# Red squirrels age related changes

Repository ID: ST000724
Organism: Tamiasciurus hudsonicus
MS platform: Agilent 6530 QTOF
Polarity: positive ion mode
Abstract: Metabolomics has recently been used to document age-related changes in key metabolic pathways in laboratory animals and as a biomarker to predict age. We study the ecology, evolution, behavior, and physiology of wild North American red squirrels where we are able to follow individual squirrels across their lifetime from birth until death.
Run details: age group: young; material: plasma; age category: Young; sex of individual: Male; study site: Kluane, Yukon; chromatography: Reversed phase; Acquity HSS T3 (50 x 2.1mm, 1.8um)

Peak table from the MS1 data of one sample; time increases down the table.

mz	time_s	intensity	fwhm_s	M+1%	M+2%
425.226	1373	5.9e3	3	-	-
678.469	1373	5.7e3	4	51	-
576.396	1373	5.7e3	3	-	-
399.219	1373	5.3e3	5	-	-
612.430	1373	4.9e3	10	-	-
338.198	1373	4.7e3	4	-	-
406.180	1373	3.7e3	4	-	-
810.570	1373	3.7e3	2	-	-
418.329	1373	3.6e3	3	-	-
608.447	1373	3.4e3	4	-	-
501.350	1373	3.4e3	4	-	-
566.341	1373	3.3e3	4	-	-
636.453	1373	3.1e3	3	-	-
822.574	1373	3.1e3	4	-	-
517.380	1373	3.1e3	5	-	-
780.539	1373	3.0e3	3	70	-
587.416	1373	2.9e3	4	-	-
593.429	1373	2.9e3	3	-	-
455.333	1373	2.9e3	3	-	-
451.338	1373	2.8e3	4	-	-
523.361	1374	1.7e4	3	-	-
307.263	1374	1.6e4	3	22	-
351.229	1374	1.6e4	4	-	-
471.344	1374	1.4e4	5	30	-
331.263	1374	1.4e4	3	32	-
345.210	1374	1.2e4	4	23	-
375.229	1374	1.1e4	3	-	-
353.245	1374	1.0e4	3	-	-
369.210	1374	8.8e3	3	-	-
557.385	1374	8.1e3	4	-	-
712.454	1374	6.0e3	3	49	35
627.443	1374	6.0e3	9	-	-
370.217	1374	5.6e3	4	28	-
616.450	1374	5.2e3	4	-	-
421.314	1374	4.6e3	3	-	-
595.430	1374	4.3e3	6	-	-
505.361	1374	3.9e3	4	-	-
649.450	1374	3.8e3	10	-	-
586.389	1374	3.7e3	4	-	-
602.439	1374	3.0e3	5	-	-
710.437	1374	3.0e3	3	-	-
481.344	1374	2.7e3	7	-	-
858.580	1374	1.0e4	5	57	-
363.186	1374	9.8e3	4	-	-
409.330	1374	7.8e3	3	-	-
387.186	1374	4.7e3	5	-	-
339.288	1374	4.5e3	4	-	-
513.354	1374	2.9e3	9	-	-
168.614	1375	6.6e3	5	-	-
140.995	1375	8.6e3	3	-	-
145.955	1376	1.2e4	3	-	-
99.969	1376	1.1e4	3	-	-
186.981	1376	1.0e4	3	-	-
483.346	1377	1.2e4	4	32	-
558.393	1377	9.3e3	2	-	-
905.753	1377	5.5e3	9	57	56
563.271	1377	5.3e3	3	47	-
645.443	1377	3.6e3	5	-	-
657.449	1377	3.2e3	8	-	-
481.350	1377	3.0e3	6	-	-
617.472	1377	1.7e4	4	40	-
495.346	1377	1.4e4	6	-	-
607.454	1377	1.4e4	3	45	-
611.430	1377	9.9e3	5	-	-
435.344	1377	8.2e3	3	-	-
459.344	1377	8.1e3	7	32	31
447.342	1377	7.7e3	11	-	-
379.201	1377	7.0e3	5	-	-
368.208	1377	6.9e3	6	-	-
337.184	1377	6.8e3	5	-	-
549.384	1377	6.3e3	3	-	-
589.438	1377	6.2e3	7	-	-
543.339	1377	5.3e3	3	-	-
668.444	1377	4.9e3	4	-	-
646.456	1377	4.9e3	5	-	-
536.405	1377	4.7e3	4	-	-
683.444	1377	4.7e3	5	54	-
870.573	1377	4.6e3	5	50	-
494.364	1377	4.5e3	3	-	-
868.560	1377	4.5e3	6	-	-
587.438	1377	4.4e3	4	-	-
593.441	1377	4.1e3	5	-	-
405.239	1377	4.1e3	5	-	-
903.741	1377	4.1e3	16	61	-
493.372	1377	4.1e3	2	-	-
682.429	1377	3.6e3	5	-	-
505.376	1377	3.4e3	4	-	-
479.366	1377	3.3e3	4	-	-
601.433	1377	3.3e3	8	-	-
655.446	1377	3.3e3	9	-	-
330.246	1377	3.2e3	8	-	-
669.466	1377	3.2e3	2	-	-
602.429	1377	3.1e3	3	-	-
896.561	1377	3.1e3	4	63	-
639.446	1377	3.0e3	5	-	-
569.405	1377	2.9e3	5	-	-
851.537	1377	2.7e3	5	-	-
614.443	1378	1.8e4	4	-	-
497.357	1378	1.8e4	3	32	17
496.343	1378	1.8e4	4	-	-
